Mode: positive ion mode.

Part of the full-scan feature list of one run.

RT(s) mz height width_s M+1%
602 114.976 1.8e1 7 -
602 110.981 1.1e1 9 -
602 267.916 1.0e1 9 -
602 268.902 6.6e0 6 -
603 182.974 2.2e1 14 -
603 129.135 7.1e0 6 -
605 297.101 2.0e1 13 -
605 109.978 1.3e1 8 -
605 101.080 1.0e1 36 -
605 100.309 4.0e0 9 -
606 135.980 2.2e1 14 -
606 100.963 1.7e1 15 -
606 101.075 1.3e1 9 -
607 271.095 3.0e0 7 -
608 111.526 1.6e1 5 -
608 111.978 9.1e0 7 -
609 391.308 1.1e1 10 -
610 142.999 2.2e1 5 -
610 112.969 1.8e1 13 -
611 133.941 1.0e1 11 -
611 149.031 7.1e0 4 -
612 149.942 1.2e1 11 -
612 236.952 5.1e0 12 -
613 118.975 9.1e0 10 -
613 121.967 6.1e0 6 -
614 187.935 2.4e1 9 -
614 373.176 9.1e0 11 -
615 241.901 1.9e1 27 -
615 102.093 5.1e0 9 -
616 102.513 1.6e1 17 -
616 160.989 8.1e0 7 -
617 182.971 2.4e1 11 -
617 254.236 2.0e1 12 -
617 112.964 1.4e1 13 -
617 183.938 1.2e1 32 -
617 337.255 1.2e1 8 -
617 103.971 1.0e1 14 -
618 121.111 1.2e1 9 -
618 107.093 1.0e1 12 -
618 109.108 9.1e0 8 -
